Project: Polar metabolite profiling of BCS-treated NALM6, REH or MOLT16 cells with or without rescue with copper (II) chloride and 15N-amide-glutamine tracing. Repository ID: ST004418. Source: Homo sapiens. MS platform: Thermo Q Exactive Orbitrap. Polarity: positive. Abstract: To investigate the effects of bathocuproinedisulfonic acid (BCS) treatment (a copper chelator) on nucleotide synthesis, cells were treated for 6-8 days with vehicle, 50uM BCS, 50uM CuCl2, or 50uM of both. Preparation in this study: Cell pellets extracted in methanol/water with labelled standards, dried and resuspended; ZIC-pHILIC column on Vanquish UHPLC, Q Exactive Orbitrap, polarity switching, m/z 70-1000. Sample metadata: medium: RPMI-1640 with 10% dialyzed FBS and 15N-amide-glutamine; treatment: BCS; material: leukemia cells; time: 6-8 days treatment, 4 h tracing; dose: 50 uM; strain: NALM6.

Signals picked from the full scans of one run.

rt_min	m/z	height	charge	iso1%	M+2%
10.44	232.081	9.5e5	1	15	-
10.44	340.086	9.5e5	-	-	-
10.44	213.048	9.4e5	-	-	-
10.44	339.101	9.0e5	-	-	-
10.51	124.087	5.1e7	1	7	-
10.51	81.045	9.2e5	-	-	-
10.53	74.097	3.7e6	-	-	-
10.53	104.107	2.0e6	-	-	-
10.56	278.086	6.4e6	1	10	-
10.56	277.102	2.2e6	-	-	-
10.56	321.091	1.9e6	-	-	-
10.58	130.050	1.1e7	1	5	-
10.58	263.123	9.1e6	1	11	1
10.58	231.011	8.6e6	1	6	2
10.58	316.067	1.9e6	1	8	-
10.58	314.107	1.6e6	1	10	-
10.58	505.070	9.7e5	-	-	-
10.61	118.086	1.9e6	1	6	-
10.61	158.154	8.5e5	-	-	-
10.63	335.072	1.1e6	-	-	-
10.63	386.095	9.6e5	1	17	35
10.68	124.087	4.1e7	-	-	-
10.73	165.088	5.5e6	-	-	-
10.78	156.077	3.7e6	1	6	-
10.83	347.071	1.0e6	-	-	-
10.86	230.027	1.0e6	-	-	-
11.00	391.097	2.8e6	1	14	8
11.00	261.071	1.3e6	1	10	-
11.00	346.123	8.8e5	1	14	-
11.05	348.055	2.8e6	1	12	-
11.08	210.061	1.6e7	1	7	2
11.08	508.003	1.6e7	1	12	15
11.08	529.971	2.5e6	1	26	31
11.08	570.997	1.4e6	1	27	32
11.10	737.992	1.6e6	1	35	35
11.10	304.065	1.3e6	1	11	-
11.13	226.056	5.2e6	1	7	-
11.13	212.095	4.7e6	-	-	-
11.13	291.129	2.3e6	1	10	-
11.15	136.062	3.0e6	1	6	18
11.15	334.089	1.1e6	1	10	-
11.18	365.081	4.9e6	1	15	3
11.18	442.062	8.8e5	1	17	-
11.27	226.180	9.5e5	-	-	-
11.35	134.045	2.6e7	1	4	1
11.35	178.048	2.2e7	1	5	-
11.35	177.051	1.1e7	1	1	10
11.35	160.037	3.0e6	1	5	-
11.35	88.039	1.8e6	-	-	-
11.35	159.040	1.5e6	1	7	9
11.35	116.034	9.5e5	-	-	-
11.37	200.030	8.2e6	1	5	2
11.37	199.033	4.4e6	1	1	10
11.40	362.118	2.9e6	1	12	15
11.42	375.113	2.1e6	1	14	13
11.42	247.056	1.6e6	1	11	-
11.42	124.087	1.0e6	-	-	-
11.45	242.641	9.5e5	2	23	-
11.47	472.074	2.1e6	1	16	-
11.47	277.102	1.7e6	1	11	-
11.59	165.088	2.7e6	-	-	-
11.64	230.027	1.4e6	1	7	-
11.74	124.087	1.5e6	1	5	-
11.74	377.081	8.6e5	1	13	-
11.77	344.107	1.7e6	1	12	-
11.82	364.097	3.6e6	1	12	-
11.84	190.035	3.7e6	1	7	1
11.84	225.072	3.3e6	1	6	-
11.84	208.045	2.2e6	-	-	-
11.87	619.163	1.3e6	1	22	11
11.89	307.076	2.8e6	1	10	2
11.89	247.055	2.4e6	1	8	-
11.92	366.065	3.3e6	1	13	3
11.94	180.087	2.9e6	-	-	-
11.94	162.076	2.2e6	-	-	-
11.97	253.103	1.1e6	1	9	-
11.99	322.076	2.1e6	1	12	-
12.37	322.991	3.1e6	1	7	2
12.37	171.150	2.5e6	-	-	-
12.37	341.002	1.4e6	1	6	3
12.62	171.150	2.4e6	-	-	-
12.65	633.158	9.8e5	1	33	7
12.67	306.092	7.8e6	1	9	1
12.67	328.074	6.8e6	1	8	2
12.67	263.087	2.2e6	1	10	-
12.67	344.048	1.2e6	1	12	6
12.82	133.097	1.9e6	-	-	-
12.82	165.088	1.8e6	-	-	-
12.90	116.071	1.1e6	1	6	-
13.18	523.999	2.1e6	1	24	4
13.23	363.055	1.2e6	1	14	3
13.23	408.112	8.6e5	1	18	-
13.25	385.036	9.7e5	1	14	-
13.38	171.149	2.4e6	-	-	-
13.51	165.088	1.1e6	-	-	-
13.59	124.087	9.0e5	1	7	-
13.87	171.149	2.5e6	-	-	-
13.94	344.057	5.9e6	1	12	2
13.94	322.075	5.1e6	1	11	2
14.02	147.113	3.0e6	1	6	1
